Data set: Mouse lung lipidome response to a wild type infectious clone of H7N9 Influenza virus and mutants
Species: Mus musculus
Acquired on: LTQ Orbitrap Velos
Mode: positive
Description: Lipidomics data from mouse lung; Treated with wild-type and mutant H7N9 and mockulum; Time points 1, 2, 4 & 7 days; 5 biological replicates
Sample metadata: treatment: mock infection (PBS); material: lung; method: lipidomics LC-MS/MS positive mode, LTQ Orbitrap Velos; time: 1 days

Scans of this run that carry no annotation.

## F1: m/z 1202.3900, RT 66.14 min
strong (>30%): 1125.4885
medium (5-30%): 572.4445 627.8065 810.6733 837.6802 839.4747 891.1957 900.3378 1084.7996 1121.2434 1123.9630 1124.8546 1142.2233 1184.5637

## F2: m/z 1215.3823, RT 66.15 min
strong (>30%): 1197.0509 1197.8542
medium (5-30%): 524.3561 591.5928 614.5580 824.9008 877.8586 960.2086 1074.6804 1155.1295 1157.9316 1162.1942 1179.2993 1184.5088

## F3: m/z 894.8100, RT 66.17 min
strong (>30%): 184.0730
medium (5-30%): 293.2083 317.2087 319.2239 549.4864 551.5070 575.5024 577.5173 611.4648 612.4658 613.4797 637.4785 638.4818 639.4942

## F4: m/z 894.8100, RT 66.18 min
strong (>30%): 549.5837 575.5857 577.5802 831.8610
medium (5-30%): 551.5804 578.2708 593.6561
weak (<5%): 576.5244

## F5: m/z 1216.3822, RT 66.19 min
strong (>30%): 383.4295 591.9646 661.7490 933.6030 968.5325 1005.3579 1115.9473 1137.5682 1158.2336 1174.1455 1183.1655 1183.8790 1201.0416 1210.1268

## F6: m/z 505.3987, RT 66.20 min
strong (>30%): 283.0228 460.3186 487.4766
medium (5-30%): 281.1021 282.1660 417.1965 429.2332 431.3533 445.5189 447.3953 459.4866 461.4397 469.5606 488.3414

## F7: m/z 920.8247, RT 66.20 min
strong (>30%): 184.0732 319.2244 637.4744 638.4820 640.4965
medium (5-30%): 317.2096 318.2139 320.2240 321.2355 577.5184 584.1788 601.5224 639.4941 742.7305

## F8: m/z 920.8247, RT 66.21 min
strong (>30%): 575.5589 577.5801 601.5947 603.6024 857.8218
medium (5-30%): 593.5757 619.5813 835.7756 838.7799 839.8540 902.8573
weak (<5%): 576.4695 875.8055

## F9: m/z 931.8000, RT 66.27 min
strong (>30%): 633.4832 871.6333 886.9211 895.7935 913.9264
medium (5-30%): 603.5436 604.6274 630.5294 632.5229 812.7880 872.8273 873.8387 896.9257 914.9812

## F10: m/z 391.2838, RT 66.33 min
strong (>30%): 113.0758 148.9553 279.0898
medium (5-30%): 166.9995 261.0312 373.2446

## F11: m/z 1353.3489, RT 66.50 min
strong (>30%): 341.0742 342.0751 355.1163 371.0572 372.1175 429.1370 430.1940 445.2623 446.1973 520.3501
medium (5-30%): 324.9706 356.3076 1105.9059 1335.3268

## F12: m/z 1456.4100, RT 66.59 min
strong (>30%): 441.1813 580.2990 794.6650 845.6896 852.8115 1067.4431 1124.1366 1238.8710 1372.3743 1398.4508 1424.7338 1438.2773 1439.0901
medium (5-30%): 779.7539

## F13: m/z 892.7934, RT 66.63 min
strong (>30%): 184.0730
medium (5-30%): 226.1063 577.5104 591.4988 592.5006 593.5026
weak (<5%): 124.9994 135.1145 137.1059 697.4655

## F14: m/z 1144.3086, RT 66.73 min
strong (>30%): 237.0240 311.1519
medium (5-30%): 238.0623 312.1439 355.1200 371.2250 385.0838 429.1171 430.0734 459.1537 503.1775 577.6666 1127.2126 1128.0680

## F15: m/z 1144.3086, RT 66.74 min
strong (>30%): 237.0607 311.1625
medium (5-30%): 281.0911 340.9792 355.1095 371.0944 385.2149 429.0900 445.1607 459.1922 533.2030 681.3499 837.8297 1126.0858

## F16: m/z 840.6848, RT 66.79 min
strong (>30%): 780.7103 781.7017 795.7130
medium (5-30%): 197.0427 543.5897 545.5223 597.5483 655.6437 777.7456 779.7374 823.7709
weak (<5%): 599.5939 656.7155 763.7462

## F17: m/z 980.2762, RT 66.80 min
strong (>30%): 149.0447 221.0839 225.0425 239.0943 281.0508 285.0093 299.0614 341.0173 344.9757 355.0693 359.0279
medium (5-30%): 167.0551 400.9846 415.0364

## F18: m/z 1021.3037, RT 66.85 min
strong (>30%): 558.9374 642.6869 817.7766 838.2947 944.7719 945.8229 958.0201 961.7501 963.6945 988.9313 1002.9875 1004.3501
medium (5-30%): 603.3149 934.0767

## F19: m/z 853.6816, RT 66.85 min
strong (>30%): 184.0729
medium (5-30%): 109.1014 162.9558 164.0080 185.0768 690.6489 712.6313
weak (<5%): 184.0317 386.0399 410.0888 807.4420 817.8370

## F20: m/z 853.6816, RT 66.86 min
strong (>30%): 712.6041 794.6075
medium (5-30%): 184.0623 810.6360 835.8822
weak (<5%): 670.6425 836.6904

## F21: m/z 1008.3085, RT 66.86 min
strong (>30%): 429.0781 989.9675
medium (5-30%): 355.0589 377.3224 503.0925 799.4766 839.6886 853.6432 863.4814 919.8732 944.8302 965.3026 991.0526 991.8259

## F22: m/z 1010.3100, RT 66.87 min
strong (>30%): 923.1481 991.9592 992.7227
medium (5-30%): 355.1280 429.2036 430.2251 504.2132 504.9788 667.3485 694.3798 863.6996 948.0050 949.8651 975.2866

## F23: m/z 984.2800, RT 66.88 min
strong (>30%): 149.0448 221.0840 225.0428 239.0948 281.0506 283.0479 299.0613 300.0619 301.0586 355.0696 357.0670 359.0283 360.0296 361.0262

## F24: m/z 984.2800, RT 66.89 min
strong (>30%): 281.0174 282.0055 283.0428 343.0453 357.0311 429.1271 430.0848 431.0632 432.0836 433.1142 504.1288 505.1328 506.1280 507.0800

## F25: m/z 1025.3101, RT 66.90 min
strong (>30%): 837.6555 924.7523 966.2679 1007.0834 1008.0532
medium (5-30%): 307.1066 696.9873 741.6201 778.7657 838.8645 851.1361 923.0977 964.9856 967.4302

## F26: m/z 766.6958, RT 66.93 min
strong (>30%): 493.4450 494.4365 495.4244 521.4675 549.4868 577.5413 749.6757
medium (5-30%): 466.4025 467.3857 520.4499 522.4717 523.4742 548.5102 576.5731

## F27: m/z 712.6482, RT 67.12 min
strong (>30%): 411.3886 439.4568 579.5900
medium (5-30%): 551.5763
weak (<5%): 412.0388 580.3314

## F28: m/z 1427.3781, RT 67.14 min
strong (>30%): 851.5261 1410.3035
medium (5-30%): 549.7744 577.5953 651.5720 832.3358 833.8146 866.9928 945.4108 1012.0817 1082.8633 1186.0920 1367.9991 1370.5115

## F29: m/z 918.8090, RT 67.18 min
strong (>30%): 184.0731
medium (5-30%): 591.4949 617.5031
weak (<5%): 311.8024 390.1551 651.9563 686.1186

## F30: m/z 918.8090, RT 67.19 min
strong (>30%): 577.5629 591.5622 617.5507 873.7836
medium (5-30%): 575.6055 589.5233 593.5858 603.5937 618.6127 619.5979 855.8834 901.9172
